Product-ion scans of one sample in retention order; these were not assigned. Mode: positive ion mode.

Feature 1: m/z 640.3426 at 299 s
strong (>30%): 509.1852 621.3112 623.3181
medium (5-30%): 223.0518 279.1142 335.1774 453.1221 510.1877 511.1918 565.2476 567.2546 640.3445
weak (<5%): 271.2069 397.0597 566.2521 569.2449 622.3142 638.3354

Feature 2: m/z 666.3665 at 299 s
strong (>30%): 621.3108 666.3686
medium (5-30%): 509.1857 565.2485 623.3176
weak (<5%): 453.1231 510.1897 511.1910 567.2531 640.3442

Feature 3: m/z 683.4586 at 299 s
strong (>30%): 621.3102 666.3677
medium (5-30%): 509.1837 565.2467 623.3146 683.4618
weak (<5%): 59.0623 433.1518 453.1233

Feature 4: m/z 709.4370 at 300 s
strong (>30%): 88.1133 621.3101 666.3663 683.4639
medium (5-30%): 89.1165 509.1838 565.2437 623.3170
weak (<5%): 433.1576 453.1269 567.2571 622.3069 650.4470 683.3712

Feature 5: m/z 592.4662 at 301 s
strong (>30%): 354.3733 592.4692
medium (5-30%): 149.0240 167.0346 391.2856 419.3159 436.3435 478.3895
weak (<5%): 104.1076 125.0039 184.0715 191.0712 209.0774 275.1599 279.1591 279.1718 284.2951 293.1657 337.2288 354.3349 354.4040 401.2333 419.3575 436.3849 446.3757 478.4394 575.4694

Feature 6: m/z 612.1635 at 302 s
strong (>30%): 592.4685
medium (5-30%): 299.0612 354.3727 391.2866 436.3417 478.3869
weak (<5%): 149.0229 184.0710 284.2935 297.0834 355.0691 371.1011 419.3155 575.5057

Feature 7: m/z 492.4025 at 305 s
strong (>30%): 102.1283 363.1711 475.2968 492.4031
medium (5-30%): 149.0223 251.0465 307.1097 391.2824 419.2342
weak (<5%): 59.0631 60.0844 165.0887 367.1665 423.2303 429.1071 479.2891

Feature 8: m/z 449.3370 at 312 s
strong (>30%): 59.0623 149.0228
medium (5-30%): 167.0332 391.2846 413.2632 436.3389 449.3359
weak (<5%): 279.1576 301.1446 417.1543 419.3586

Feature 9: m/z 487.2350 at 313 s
strong (>30%): 149.0227 391.2866 413.2624 417.1575 436.3412 449.3363
medium (5-30%): 147.0199 165.0328 167.0368 191.0696 209.0813 229.0038 279.0893 279.1574 301.1374 361.0914 413.2887 419.3133 487.2326
weak (<5%): 147.1154

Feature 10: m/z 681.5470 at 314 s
strong (>30%): 681.5515
medium (5-30%): 352.3573 383.3288 498.4862 622.4756
weak (<5%): 59.0627 149.0227 157.1034 236.2375 251.0449 363.1730 419.2344 468.4815 475.3033 492.3901 492.4079 492.4765 509.1856 621.3022 621.4241 622.4425 679.3737

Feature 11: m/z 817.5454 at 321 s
strong (>30%): 184.0729 219.1740 564.3403 701.5565 758.5678 817.5475
medium (5-30%): 217.1578 346.1758 632.3324 688.3928 698.5270 713.4998 744.4495 782.5090
weak (<5%): 163.1105 260.1639 654.4260 675.5359 683.5462 713.5530

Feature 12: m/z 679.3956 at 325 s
strong (>30%): 184.0731 653.4412 679.3969
medium (5-30%): 59.0624 185.0763 340.3566 670.4671
weak (<5%): 186.0787 533.3481 621.3491 677.3472

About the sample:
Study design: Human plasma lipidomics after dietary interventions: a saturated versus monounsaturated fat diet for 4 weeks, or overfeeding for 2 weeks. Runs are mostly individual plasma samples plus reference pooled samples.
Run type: pooled QC
Project: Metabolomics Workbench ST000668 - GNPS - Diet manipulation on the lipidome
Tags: Metabolomics Workbench, ST000668, MS analysis
MassIVE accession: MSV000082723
